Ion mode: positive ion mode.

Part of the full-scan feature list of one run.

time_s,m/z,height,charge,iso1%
936,555.519,3.2e1,-,-
936,498.469,3.1e1,-,-
936,523.469,2.6e1,-,-
936,486.227,2.4e1,-,-
937,594.545,6.9e1,-,-
937,496.450,3.6e1,-,-
937,525.489,2.8e1,-,-
937,528.503,2.7e1,-,-
937,963.496,1.7e1,-,-
937,714.643,1.6e1,-,-
937,608.557,6.2e1,-,-
937,471.213,4.0e1,-,-
937,520.453,3.9e1,-,-
937,633.550,2.8e1,-,-
938,580.531,7.1e1,-,-
938,182.961,5.8e1,-,-
938,614.526,3.7e1,-,-
938,688.627,3.2e1,-,-
938,567.534,3.8e1,-,-
938,677.623,2.4e1,-,-
938,558.471,2.2e1,-,-
938,927.164,2.0e1,-,-
938,682.567,1.8e1,-,-
938,728.640,1.8e1,-,-
938,533.450,1.6e1,-,-
939,562.497,6.1e1,-,-
939,512.478,3.9e1,-,-
939,186.977,3.6e1,-,-
939,523.462,3.1e1,-,-
939,692.647,3.0e1,-,-
939,532.446,2.4e1,-,-
939,574.480,5.6e1,-,-
939,602.515,5.3e1,-,-
939,486.231,3.1e1,-,-
939,661.596,2.7e1,-,-
939,589.495,2.7e1,-,-
939,583.561,2.5e1,-,-
939,679.649,2.3e1,-,-
939,701.620,1.8e1,-,-
939,661.386,1.7e1,-,-
939,301.127,1.6e1,-,-
939,504.411,1.4e1,-,-
939,158.963,1.3e1,-,-
940,642.556,4.2e1,-,-
940,690.641,3.6e1,-,-
940,678.631,3.5e1,-,-
940,601.508,2.5e1,-,-
940,524.480,6.3e1,-,-
940,406.305,5.8e1,-,-
940,565.506,4.1e1,-,-
940,688.609,3.4e1,-,-
940,758.509,2.5e1,-,-
940,570.447,2.3e1,-,-
940,601.491,2.2e1,-,-
940,384.324,1.7e1,-,-
941,143.960,8.3e1,-,-
941,932.547,7.8e1,-,-
941,568.534,7.2e1,-,-
941,536.481,7.0e1,-,-
941,534.468,5.5e1,-,-
941,581.538,3.5e1,-,-
941,614.511,3.2e1,-,-
941,480.417,2.1e1,-,-
941,588.511,6.1e1,-,-
941,338.327,5.8e1,-,-
941,551.491,4.5e1,-,-
941,553.514,4.1e1,-,-
941,621.553,3.9e1,-,-
941,560.484,3.6e1,-,-
941,600.520,3.4e1,-,-
941,273.154,2.1e1,-,-
941,486.468,1.5e1,-,-
942,582.542,4.7e1,-,-
942,579.532,4.4e1,-,-
942,658.576,3.8e1,-,-
942,617.526,3.4e1,-,-
942,146.979,2.7e1,-,-
942,667.647,2.3e1,-,-
942,688.621,3.4e1,-,-
942,245.873,2.5e1,-,-
942,718.657,2.3e1,-,-
942,673.589,2.3e1,-,-
942,714.630,2.2e1,2,69
942,734.691,2.0e1,-,-
943,575.493,3.5e1,-,-
943,284.906,2.5e1,-,-
943,708.659,2.1e1,-,-
943,527.489,1.6e1,-,-
943,620.562,6.6e1,-,-
943,618.548,5.6e1,1,62
943,659.575,2.9e1,-,-
944,550.489,7.8e1,-,-
944,720.675,2.4e1,-,-
944,468.416,1.6e1,-,-
944,182.191,1.6e1,-,-
944,117.962,1.6e1,-,-
944,186.974,4.1e1,-,-
944,666.626,3.6e1,-,-
944,686.595,2.9e1,-,-
944,518.430,2.0e1,-,-
944,724.597,1.4e1,-,-
945,141.987,5.3e1,-,-
945,674.605,4.0e1,-,-
945,546.455,4.0e1,-,-
945,494.438,2.9e1,-,-
945,526.490,5.5e1,-,-
945,539.497,3.4e1,-,-
945,572.475,2.6e1,-,-
945,729.628,1.5e1,-,-
946,650.603,5.3e1,-,-
946,579.525,4.5e1,-,-
946,498.474,3.1e1,-,-
946,525.470,2.6e1,-,-
946,655.537,2.1e1,-,-
946,313.263,1.9e1,-,-
946,732.672,1.8e1,-,-
946,485.320,4.7e1,-,-
946,672.575,3.9e1,-,-
946,482.441,3.2e1,-,-
946,665.619,3.0e1,-,-
946,927.151,2.6e1,-,-
946,767.405,1.8e1,-,-
947,554.524,8.2e1,-,-
947,594.551,7.2e1,-,-
947,588.504,5.3e1,-,-
947,243.876,4.6e1,-,-
947,534.459,4.6e1,-,-
947,621.557,4.3e1,-,-
947,635.577,4.2e1,-,-
947,581.534,4.2e1,-,-
947,623.583,3.5e1,-,-
947,680.647,3.1e1,-,-
947,663.598,2.6e1,-,-
947,758.504,1.9e1,-,-
947,103.960,1.7e1,-,-
947,940.526,1.7e1,-,-
947,607.381,4.5e1,-,-
947,642.548,3.3e1,-,-
947,541.518,3.3e1,-,-
947,659.567,3.0e1,-,-
947,599.482,2.3e1,-,-
948,539.490,4.0e1,-,-
948,684.599,3.0e1,-,-
948,927.162,2.3e1,-,-
948,521.445,1.8e1,-,-
948,602.520,6.9e1,-,-
948,529.339,5.8e1,-,-
948,534.472,4.8e1,-,-
948,595.553,4.8e1,-,-
948,115.969,2.9e1,-,-
948,698.592,2.8e1,-,-
948,570.454,1.7e1,-,-
949,632.556,7.4e1,-,-
949,593.528,4.9e1,-,-
949,586.487,4.3e1,-,-
949,619.552,4.3e1,-,-
949,600.506,4.2e1,-,-
949,186.979,3.4e1,-,-
949,549.481,3.0e1,-,-
949,576.502,7.5e1,-,-
949,524.478,6.6e1,-,-
949,658.574,4.8e1,-,-
949,243.881,3.5e1,-,-
949,603.511,3.3e1,-,-
949,645.553,2.9e1,-,-
949,570.566,2.8e1,-,-
949,597.566,2.6e1,-,-
949,284.901,2.0e1,-,-
950,595.541,4.9e1,-,-
950,635.568,4.3e1,-,-
950,510.468,4.1e1,-,-
950,496.456,3.6e1,-,-
950,555.525,3.6e1,-,-
950,520.442,3.1e1,-,-
950,535.465,2.9e1,-,-
950,528.503,2.4e1,-,-
950,621.384,1.6e1,-,-
950,636.599,6.1e1,-,-
950,650.613,5.5e1,-,-
950,662.594,5.2e1,-,-
950,560.473,3.9e1,-,-
950,575.492,3.0e1,-,-
950,707.657,1.8e1,-,-
950,746.691,1.5e1,-,-
950,505.415,1.3e1,-,-
951,569.537,4.0e1,-,-
951,138.981,2.3e1,-,-
951,714.625,2.2e1,-,-
951,158.965,1.6e1,-,-
951,563.492,4.4e1,-,-
951,704.636,2.7e1,-,-
951,500.481,2.0e1,-,-
951,521.460,1.8e1,-,-
952,550.499,8.1e1,-,-
952,634.580,7.2e1,-,-
952,540.509,6.5e1,-,-
952,628.543,4.4e1,-,-
952,485.315,5.9e1,-,-
952,663.609,3.2e1,-,-
953,632.563,6.2e1,-,-
953,624.587,5.9e1,-,-
953,630.547,5.7e1,-,-
953,638.600,5.7e1,-,-
953,600.495,4.3e1,-,-
953,512.483,3.7e1,-,-
953,609.562,5.1e1,-,-
953,577.502,4.3e1,-,-
953,692.634,4.1e1,-,-
953,567.529,4.1e1,-,-
953,511.480,2.1e1,-,-
953,245.873,1.8e1,-,-
953,717.648,1.6e1,-,-
953,381.193,1.5e1,-,-
954,636.583,6.4e1,-,-
954,644.560,6.3e1,-,-
954,536.474,6.2e1,-,-
954,690.628,4.8e1,-,-
954,607.551,4.3e1,-,-
954,243.874,3.4e1,-,-
954,629.526,2.7e1,-,-
954,598.592,2.4e1,-,-
954,301.140,1.7e1,-,-
954,103.960,1.6e1,-,-
954,548.475,6.5e1,-,-
954,676.611,4.2e1,-,-
954,603.515,4.1e1,-,-
954,141.985,3.8e1,-,-
954,546.461,3.4e1,-,-
954,710.603,1.5e1,-,-
955,568.537,8.0e1,-,-
955,338.328,3.5e1,-,-
955,101.015,1.4e1,-,-
955,574.492,5.2e1,-,-
955,498.459,3.0e1,-,-
955,112.522,2.9e1,-,-
955,142.989,2.1e1,-,-
955,544.439,2.1e1,-,-
955,515.322,1.6e1,-,-
956,634.568,7.9e1,-,-
956,576.509,7.7e1,-,-
956,596.562,6.4e1,-,-
956,518.431,2.1e1,-,-
956,102.132,1.9e1,-,-
956,648.590,6.8e1,-,-
956,670.579,4.1e1,-,-
956,182.958,4.1e1,-,-
956,442.303,3.0e1,-,-
956,625.596,3.0e1,-,-
956,587.493,2.5e1,-,-
956,521.450,2.3e1,-,-
956,158.966,2.0e1,-,-
957,441.285,8.5e1,-,-
957,590.520,7.9e1,-,-
957,619.543,4.6e1,-,-
957,631.548,3.9e1,-,-
957,601.505,2.8e1,-,-
957,273.159,2.0e1,-,-
957,406.303,1.7e1,-,-
957,621.376,1.3e1,-,-
957,522.457,6.0e1,-,-
957,609.565,4.1e1,-,-
957,520.454,3.2e1,-,-
957,706.652,3.1e1,-,-
957,527.498,2.6e1,-,-
957,497.458,1.4e1,-,-
958,605.539,4.7e1,-,-
958,563.487,4.4e1,-,-
958,560.480,4.1e1,-,-
958,628.525,3.8e1,-,-
958,546.460,3.7e1,-,-
958,659.558,3.1e1,-,-
958,146.982,2.9e1,-,-
958,732.662,2.8e1,-,-
958,506.432,2.7e1,-,-
958,529.348,2.3e1,-,-
958,514.488,1.9e1,-,-
958,664.614,5.9e1,1,53
958,562.494,5.8e1,-,-
958,510.461,4.3e1,-,-
958,498.474,4.1e1,-,-
958,182.961,3.2e1,-,-
958,680.648,2.7e1,-,-
959,662.606,6.3e1,-,-
959,536.484,6.2e1,-,-
959,674.607,4.4e1,-,-
959,508.450,3.4e1,-,-
959,600.498,3.2e1,-,-
959,542.522,3.0e1,-,-
959,584.567,2.8e1,-,-
959,655.549,2.4e1,-,-
959,541.519,2.4e1,-,-
959,701.620,2.4e1,-,-
959,142.994,1.8e1,-,-
959,634.575,7.4e1,-,-
959,572.469,2.7e1,-,-
959,113.016,2.6e1,-,-
959,521.442,2.2e1,-,-
960,228.194,3.5e1,-,-
960,704.639,3.3e1,-,-
960,726.614,2.2e1,-,-
960,516.415,1.7e1,-,-
960,129.988,1.5e1,-,-
960,616.531,6.0e1,-,-
960,144.984,5.8e1,-,-
960,588.500,5.6e1,-,-
960,661.588,3.5e1,-,-
960,547.459,2.3e1,-,-
961,397.270,6.0e1,-,-
961,349.259,5.6e1,-,-
961,621.562,5.2e1,-,-
961,658.564,4.4e1,-,-
961,649.600,3.6e1,-,-
961,702.641,3.6e1,-,-
961,641.567,2.9e1,-,-
961,709.655,1.3e1,-,-
961,332.278,8.5e1,-,-
961,550.497,7.1e1,-,-
961,310.810,5.9e1,-,-
961,548.481,5.3e1,-,-
961,617.532,4.4e1,-,-
961,389.245,4.3e1,-,-
961,413.245,4.2e1,-,-
961,275.259,3.6e1,-,-
961,186.978,2.6e1,-,-
961,113.020,2.3e1,-,-
961,571.443,1.4e1,-,-
962,602.509,6.1e1,-,-
962,652.606,5.6e1,-,-
962,553.516,4.1e1,-,-
962,589.490,3.9e1,-,-
962,710.583,1.8e1,-,-
963,720.663,2.5e1,-,-
963,182.190,1.9e1,-,-
963,717.656,1.8e1,-,-
963,514.481,1.5e1,-,-
964,522.470,4.3e1,-,-
964,643.545,3.5e1,-,-
964,492.416,1.9e1,-,-
964,494.430,3.3e1,-,-
964,631.540,2.7e1,-,-
964,719.655,1.9e1,-,-
964,497.451,1.5e1,-,-
965,554.523,7.3e1,-,-
965,646.576,6.5e1,-,-
965,638.605,6.4e1,1,52
965,588.511,4.9e1,-,-
965,524.483,5.4e1,-,-
965,498.467,4.4e1,-,-
965,633.555,4.2e1,-,-
965,520.452,3.6e1,-,-
965,628.527,3.5e1,-,-
965,103.963,2.6e1,-,-
965,742.658,2.0e1,-,-
966,576.495,6.8e1,-,-
966,630.539,5.1e1,-,-
966,534.465,4.9e1,-,-
966,623.565,4.8e1,-,-
966,688.623,4.6e1,-,-
966,700.608,3.5e1,1,60
966,584.555,2.9e1,-,-
966,442.287,1.6e1,-,-
966,149.027,1.5e1,-,-
966,487.330,1.3e1,-,-
966,622.572,8.2e1,-,-
966,582.550,7.3e1,-,-
966,634.579,7.3e1,-,-
966,650.605,7.2e1,1,46
966,690.621,4.4e1,-,-
966,615.516,3.0e1,-,-
966,273.157,2.6e1,-,-
967,610.575,6.1e1,-,-
967,537.480,3.0e1,-,-
967,656.568,2.8e1,-,-
967,667.634,2.4e1,-,-
967,715.136,1.6e1,-,-
967,185.112,1.4e1,-,-
967,393.279,1.3e1,-,-
967,552.504,7.8e1,-,-
967,648.580,7.0e1,-,-
967,540.505,6.2e1,-,-
967,565.508,5.3e1,-,-
967,510.467,4.4e1,-,-
967,609.570,4.2e1,-,-
967,712.614,2.2e1,-,-
967,470.437,1.5e1,-,-
968,636.589,8.1e1,-,-
968,624.588,6.0e1,-,-
968,574.493,4.4e1,-,-
968,629.522,3.6e1,-,-
968,694.654,2.6e1,-,-
968,530.426,1.6e1,-,-
968,562.480,5.9e1,-,-
968,688.608,3.8e1,-,-
968,113.017,2.3e1,-,-
968,480.418,2.2e1,-,-
968,724.615,1.9e1,-,-
968,567.293,1.5e1,-,-
969,554.514,7.5e1,-,-
969,550.490,7.2e1,-,-
969,619.534,5.5e1,-,-
